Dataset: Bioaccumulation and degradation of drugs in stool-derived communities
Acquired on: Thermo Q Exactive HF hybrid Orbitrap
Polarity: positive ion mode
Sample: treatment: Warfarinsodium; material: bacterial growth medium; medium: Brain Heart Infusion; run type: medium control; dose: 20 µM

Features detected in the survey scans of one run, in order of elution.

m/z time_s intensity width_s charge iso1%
311.1214 149 9.8e5 1 - -
122.0635 149 8.3e5 2 - -
354.1999 149 8.3e5 3 - -
224.1757 149 7.4e5 2 - -
568.2740 149 6.9e5 1 - -
310.1739 149 6.5e5 2 - -
156.0768 149 5.9e5 2 - -
400.1842 149 5.4e5 2 - -
620.2726 149 5.4e5 2 - -
105.0371 149 5.0e5 4 - -
251.1367 149 4.6e5 2 - -
446.2608 149 4.1e5 2 - -
720.3898 149 3.9e5 2 - -
316.1502 149 3.8e5 3 - -
225.1210 149 3.6e6 2 1 9
551.2996 149 2.0e6 2 2 69
708.3806 149 1.7e6 2 1 35
573.2815 149 1.5e6 2 2 58
328.1393 149 1.1e6 3 1 18
89.0713 149 1.0e6 3 - -
183.1129 149 7.3e5 2 - -
764.3538 149 5.6e5 1 - -
194.0223 149 4.4e5 2 - -
588.3030 149 3.9e5 2 - -
243.1340 150 1.9e6 4 1 12
222.1213 150 1.1e6 2 - -
181.0584 150 8.6e5 2 - -
134.1127 150 7.1e5 2 - -
247.1031 150 1.8e6 4 1 12
607.2754 150 1.3e6 3 2 80
124.0870 150 1.3e6 6 - -
525.2671 150 1.3e6 3 1 28
259.1031 150 8.6e5 3 - -
383.0779 150 8.0e5 2 - -
245.0897 150 7.0e5 3 - -
165.0135 150 6.6e5 2 - -
201.0870 150 6.0e5 3 - -
798.3493 150 5.1e5 2 - -
675.2630 150 4.9e5 2 2 97
146.1651 150 3.9e5 2 - -
245.0509 151 3.9e6 2 - -
185.1148 151 2.7e6 4 - -
313.0384 151 2.2e6 2 - -
381.0257 151 1.9e6 2 - -
315.0903 151 1.3e6 4 - -
176.0658 151 1.2e6 3 - -
165.0547 151 1.1e6 2 - -
430.0074 151 1.0e6 2 - -
136.0758 151 9.8e5 3 - -
267.0716 151 8.4e5 2 - -
350.1210 151 8.0e5 3 - -
641.2697 151 7.7e5 3 2 68
105.0426 151 6.7e5 4 - -
449.0130 151 6.6e5 2 - -
569.2307 151 6.4e5 3 - -
335.0590 151 6.2e5 2 - -
132.0033 151 5.7e5 3 - -
327.0904 151 5.3e5 3 - -
703.3036 151 5.3e5 3 - -
709.2560 151 5.3e5 2 2 62
682.3252 151 4.6e5 4 - -
236.1120 151 4.3e5 2 - -
331.2086 151 4.1e5 2 - -
123.0442 151 4.0e5 2 - -
403.0468 151 3.9e5 1 - -
372.1030 151 3.5e5 2 - -
517.0013 151 3.4e5 2 - -
362.0199 151 3.4e6 2 1 13
294.0324 151 2.1e6 2 - -
547.2489 151 1.4e6 3 1 23
569.9750 151 1.4e6 2 - -
637.9623 151 1.1e6 2 - -
838.8384 151 7.8e5 2 - -
773.9371 151 5.9e5 1 - -
203.0766 151 4.8e5 2 - -
497.9948 151 4.5e5 2 - -
841.9248 151 4.4e5 2 - -
307.0836 151 3.5e5 2 - -
725.2849 151 3.4e5 3 - -
101.0035 151 3.2e5 4 - -
117.7276 151 3.2e5 1 - -
434.0000 151 4.4e6 2 1 9
498.9014 151 4.1e6 3 1 9
87.0444 151 3.7e6 1 - -
501.9874 151 3.1e6 2 1 13
566.8889 151 2.5e6 3 1 9
634.8762 151 1.5e6 3 - -
702.8638 151 1.2e6 3 - -
437.0859 151 9.4e5 2 - -
301.1104 151 9.0e5 2 - -
170.1004 151 8.9e5 3 - -
770.8510 151 8.8e5 3 - -
705.9502 151 6.5e5 2 - -
369.0987 151 6.3e5 2 - -
573.0611 151 6.3e5 2 - -
505.0731 151 5.6e5 2 - -
641.0479 151 4.7e5 2 - -
793.2717 151 3.6e5 1 - -
738.4014 151 3.2e5 3 - -
126.1366 152 3.4e6 3 - -
236.0716 152 1.3e6 5 - -
399.2349 152 8.5e5 3 - -
119.0835 152 7.9e5 3 - -
206.0400 152 6.9e5 3 - -
424.2170 152 4.0e5 4 - -
312.0406 152 3.8e5 2 - -
413.0882 152 3.7e5 2 - -
274.0275 152 3.6e5 2 - -
517.0367 152 3.2e5 2 - -
70.0656 152 4.2e6 2 - -
146.1176 152 3.9e6 4 1 10
369.0621 152 1.4e6 2 - -
345.1009 152 7.7e5 3 - -
80.1314 152 6.6e5 3 - -
437.0497 152 5.8e5 2 - -
449.0497 152 5.1e5 2 - -
301.0746 152 2.6e6 3 - -
377.9760 152 2.6e6 2 - -
433.2422 152 1.8e6 5 1 21
445.9635 152 1.8e6 2 - -
497.2043 152 1.7e6 3 1 24
180.0743 152 1.5e6 3 - -
216.0219 152 1.3e6 2 - -
279.1339 152 1.3e6 4 - -
277.1135 152 1.2e6 2 - -
513.9507 152 1.1e6 2 - -
491.2504 152 1.0e6 3 - -
313.0745 152 8.8e5 2 - -
284.0092 152 8.0e5 2 - -
263.0979 152 7.6e5 3 - -
519.1860 152 7.0e5 2 - -
340.1846 152 6.8e5 3 - -
589.1466 152 6.6e5 2 - -
581.9378 152 6.4e5 2 - -
331.0855 152 6.3e5 2 - -
381.0620 152 5.4e5 2 - -
275.0615 152 5.3e5 3 - -
218.1517 152 5.2e5 4 - -
431.9842 152 5.2e5 2 - -
338.1186 152 4.7e5 3 - -
394.1585 152 4.7e5 3 - -
304.1243 152 4.5e5 2 - -
402.1240 152 4.5e5 2 - -
513.2321 152 4.2e5 3 - -
351.9971 152 4.0e5 2 - -
577.2265 152 3.8e5 4 - -
265.0594 152 3.4e5 2 - -
649.9248 152 3.3e5 2 - -
362.1665 152 3.2e5 2 - -
416.1395 152 3.1e5 2 - -
475.2225 153 2.9e6 3 1 25
228.0218 153 2.8e6 2 - -
296.0094 153 2.4e6 2 - -
499.1775 153 2.0e6 3 1 24
255.1316 153 1.5e6 5 - -
521.1597 153 1.2e6 2 - -
376.1869 153 1.2e6 5 - -
318.2024 153 9.5e5 3 - -
380.1430 153 8.7e5 3 - -
274.1762 153 8.1e5 4 - -
555.2453 153 7.6e5 2 - -
296.1581 153 6.6e5 4 - -
173.0922 153 6.5e5 4 - -
363.9967 153 6.3e5 2 - -
356.1796 153 5.2e5 5 - -
338.1692 153 4.7e5 5 - -
528.3026 153 4.3e5 4 - -
541.1675 153 3.9e5 3 - -
252.0957 153 3.5e5 3 - -
446.1979 153 3.5e5 2 - -
372.1125 153 3.3e5 2 - -
231.1451 153 3.2e5 2 - -
311.0589 153 1.5e6 2 - -
393.0258 153 1.1e6 2 - -
249.0847 153 1.1e6 3 - -
552.2155 153 7.3e5 2 - -
326.1692 153 7.3e5 5 - -
379.0464 153 7.2e5 2 - -
461.0131 153 6.9e5 2 - -
243.0775 153 6.9e5 3 - -
215.0402 153 6.3e5 2 - -
536.2697 153 5.5e5 3 - -
299.0591 153 5.4e5 2 - -
648.2631 153 5.0e5 3 - -
384.1119 153 4.2e5 2 - -
398.1276 153 4.1e5 3 - -
290.1090 153 4.0e5 2 - -
169.9858 153 3.6e5 2 - -
192.0243 153 3.3e5 2 - -
208.0693 153 3.3e5 2 - -
163.1097 153 3.2e5 3 - -
69.0340 154 3.5e6 3 - -
184.0944 154 3.4e6 2 - -
325.0383 154 2.6e6 2 - -
227.1027 154 2.2e6 3 - -
530.2335 154 2.2e6 2 1 26
221.0955 154 2.2e6 3 - -
501.2189 154 1.4e6 2 - -
358.1610 154 1.4e6 3 - -
316.1867 154 1.4e6 6 - -
